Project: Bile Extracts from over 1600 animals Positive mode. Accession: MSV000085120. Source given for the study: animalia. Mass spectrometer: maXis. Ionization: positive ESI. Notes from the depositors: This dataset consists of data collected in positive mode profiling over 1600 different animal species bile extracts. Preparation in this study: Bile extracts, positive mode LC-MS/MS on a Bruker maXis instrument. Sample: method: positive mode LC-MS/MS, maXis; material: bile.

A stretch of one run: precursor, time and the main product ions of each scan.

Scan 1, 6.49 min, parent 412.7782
163.0198 98
181.0276 58
189.0170 72
201.1649 46
301.1256 80
301.1496 72
319.1960 201
320.1997 46
337.2021 999
338.1618 65
338.2020 137
339.2141 86
341.1744 48
341.2347 100
355.2096 148
359.2388 126
360.2151 93
411.2641 51

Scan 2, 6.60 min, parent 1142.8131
146.9814 144
625.5103 127
626.5224 50
749.5153 253
750.5133 94
751.5202 33
782.5716 66
808.3914 30
808.5807 999
809.5843 449
810.5709 97

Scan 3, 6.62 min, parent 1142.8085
146.9825 109
603.5258 35
625.5132 138
626.5161 46
749.5115 236
750.5170 127
782.5581 43
808.4454 68
808.5825 999
809.4882 69
809.5874 493
810.5884 139
811.5970 31

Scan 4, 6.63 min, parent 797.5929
146.9822 142
184.0730 999
185.0799 57
625.5091 79
626.5301 35
655.5559 33
723.4689 39
749.5143 76
782.5578 66
783.5669 31
786.5850 60
787.6011 56

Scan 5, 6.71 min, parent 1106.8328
146.9808 167
184.0547 45
184.0743 74
603.4974 31
603.5414 31
625.5186 150
626.4705 32
626.5177 99
749.5097 300
750.5143 160
751.5162 39
782.5712 121
783.5692 58
808.4087 44
808.5815 999
809.5825 461
810.5016 61
810.5884 112

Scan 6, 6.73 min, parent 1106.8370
146.9809 148
184.0758 46
603.5300 35
625.5181 210
626.5118 65
627.5119 40
749.5125 297
750.5099 121
751.5254 34
782.4696 38
782.5704 92
783.5787 47
808.3999 38
808.5838 999
809.5001 61
809.5856 527
810.5870 120

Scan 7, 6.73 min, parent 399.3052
123.1250 34
147.1095 34
163.0202 68
184.0747 34
193.1708 32
321.2159 44
337.1863 43
338.3179 46
339.1858 46
339.2151 175
339.3215 168
340.2179 49
340.3306 112
343.2249 32
349.2253 38
357.2245 137
362.2396 45
399.3071 999

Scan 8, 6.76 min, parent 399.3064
121.1061 15
125.0004 29
163.0066 34
167.9965 15
184.0716 19
207.2031 17
216.9823 18
313.1910 21
321.1620 23
331.2238 33
337.1641 16
339.2187 144
339.3177 81
340.3256 37
349.2266 17
357.2291 36
358.2296 15
399.3043 999

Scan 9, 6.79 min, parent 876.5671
146.9824 821
147.9850 80
164.9944 85
184.0724 498
502.3188 76
603.5374 196
604.5442 104
625.4600 79
625.5151 416
626.5179 182
749.5045 413
750.3774 75
750.4729 160
750.5172 224
751.5054 149
808.5832 999
809.5833 396
810.6010 120

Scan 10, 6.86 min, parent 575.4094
124.9608 35
132.1036 37
143.0954 33
184.0683 31
249.1441 35
285.9908 34
292.0992 30
292.1501 36
323.2894 35
337.1772 31
337.2033 43
355.1966 31
425.8336 41
478.2481 29
572.4384 30
572.4713 37
575.4111 999

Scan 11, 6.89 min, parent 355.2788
95.0904 51
96.0863 37
100.0661 45
109.1065 40
115.0593 30
118.0860 58
187.1408 30
285.1675 30
303.1833 110
304.1722 39
355.2796 999

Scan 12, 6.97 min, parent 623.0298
184.0752 61
331.9553 130
333.9467 55
351.9553 68
373.9624 69
393.9703 229
395.9680 97
413.9731 114
415.9671 103
416.9674 56
455.9860 167
457.9890 78
475.9941 211
477.9901 304
540.0053 999
541.0071 125
558.0191 316
623.0325 793

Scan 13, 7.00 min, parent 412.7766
109.1118 44
124.9962 86
135.0612 55
148.0439 61
163.0167 177
184.0762 127
188.9961 42
319.1544 55
319.1954 173
337.2014 999
338.2101 374
341.2304 78
355.2156 208
356.2092 44
359.2391 92
360.2217 58
360.2483 43
395.2853 68

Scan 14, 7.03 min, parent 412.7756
102.0572 72
123.1187 58
124.9984 142
162.9957 50
163.0186 151
181.0247 61
184.0713 113
189.0215 53
269.1900 71
319.1851 107
337.2040 999
338.2017 143
339.2077 116
341.2457 74
355.2139 178
356.2107 51
359.2255 67
360.2245 101

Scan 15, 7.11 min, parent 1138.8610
146.9805 70
603.5294 33
625.5189 136
626.5116 52
749.5081 245
750.5114 106
782.5739 32
808.3903 31
808.5811 999
809.5840 513
810.5861 144
811.5871 46

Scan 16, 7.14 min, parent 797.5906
146.9811 134
184.0733 999
185.0776 72
625.5174 60
626.5212 32
723.4853 40
749.5093 112
750.5162 53
782.5670 97
783.5874 33
786.5979 118
787.5978 57
797.5887 31

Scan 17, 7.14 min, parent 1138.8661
146.9826 152
184.0721 78
603.5254 41
625.5163 103
626.5181 68
723.4883 44
724.5162 36
749.5152 314
750.4222 31
750.5202 143
782.5615 131
783.5400 34
783.5797 40
808.4184 64
808.5806 999
809.5812 511
810.5966 162

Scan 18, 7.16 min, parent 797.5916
146.9818 174
184.0723 999
185.0789 57
625.5162 105
626.5223 40
723.4937 45
749.5079 92
750.5115 49
782.5596 86
783.5618 44
786.6020 97
787.5997 50
797.5874 31

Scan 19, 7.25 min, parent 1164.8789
146.9818 69
184.0747 75
625.5123 112
626.5170 67
749.5085 261
750.5103 116
808.5820 999
809.5853 496
810.5868 134

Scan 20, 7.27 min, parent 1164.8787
146.9819 145
184.0721 168
603.5295 32
625.5128 124
626.5145 40
749.5107 275
750.5170 96
751.5128 51
782.5665 66
783.5726 52
808.4346 54
808.5844 999
809.5876 465
810.5878 106

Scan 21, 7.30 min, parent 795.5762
146.9807 126
184.0726 999
185.0757 57
599.5029 34
625.5142 75
626.5250 31
723.4989 58
749.5038 107
750.5120 46
782.5639 105
783.5775 51
786.6034 127
787.6078 58

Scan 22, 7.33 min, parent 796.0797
146.9815 181
184.0728 999
185.0755 41
625.5207 85
626.5169 36
723.4929 49
749.5085 100
750.5062 58
782.5698 113
783.5587 49
786.6042 135
787.6003 56

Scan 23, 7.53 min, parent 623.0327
287.9517 97
291.9371 71
331.9463 82
333.9432 97
351.9652 112
353.9510 70
373.9639 77
393.9708 236
413.9786 162
415.9752 120
455.9822 152
475.9958 215
477.9890 436
539.9245 107
540.0086 999
541.0035 132
558.0168 363
623.0320 793

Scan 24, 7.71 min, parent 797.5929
146.9811 175
184.0728 999
185.0772 62
599.4939 46
613.5173 42
625.5151 94
626.5151 38
723.4849 31
737.4997 49
737.5221 50
749.5053 100
750.5125 52
782.5667 66
783.5675 44
786.6000 145
787.6013 68
797.5814 74

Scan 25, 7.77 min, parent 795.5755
146.9820 205
184.0728 999
185.0764 63
599.4979 42
603.5242 38
613.5099 50
625.5137 90
626.5146 36
723.4918 58
737.5134 59
738.5044 42
749.5104 117
750.5193 49
780.5469 35
782.5659 117
783.5678 45
786.6038 176
787.6103 60

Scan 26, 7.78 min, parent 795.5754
146.9810 217
184.0729 999
185.0771 49
599.5002 35
603.5381 35
613.5146 54
625.5109 92
626.5210 37
723.4879 34
737.5084 86
738.5117 35
749.5186 117
750.5161 56
780.5405 32
782.5650 117
783.5693 44
786.6033 153
787.6043 67

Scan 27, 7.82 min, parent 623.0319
125.9924 92
184.0725 73
287.9367 72
291.9378 83
331.9500 130
333.9448 89
351.9651 97
393.9706 229
413.9755 184
415.9685 121
455.9833 205
457.9840 124
475.9982 153
477.9860 365
540.0033 806
541.0165 87
558.0159 307
623.0289 999

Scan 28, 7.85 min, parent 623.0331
269.9444 78
289.9423 116
291.9352 112
331.9594 103
351.9526 203
393.9727 263
413.9773 245
415.9710 130
455.9813 202
457.9765 113
475.9948 183
477.9878 425
478.9641 69
540.0033 905
541.0089 186
558.0091 329
559.0250 79
623.0333 999

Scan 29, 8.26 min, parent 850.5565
146.9815 999
184.0740 791
577.5109 139
597.4872 222
599.4585 162
599.5026 220
600.5099 209
664.5451 136
721.4810 181
723.4877 296
724.5199 171
780.5527 438
781.5544 193
782.5187 242
782.5669 493
783.5765 268
784.5722 124
847.5964 127

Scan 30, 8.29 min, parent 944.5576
146.9374 49
146.9806 362
147.1208 55
184.0778 89
528.3270 65
603.5235 94
625.4507 55
625.5208 291
626.5053 175
627.4959 59
749.5158 457
750.5024 204
750.5536 68
751.5201 56
808.5838 999
809.4767 81
809.5867 578
810.5795 144
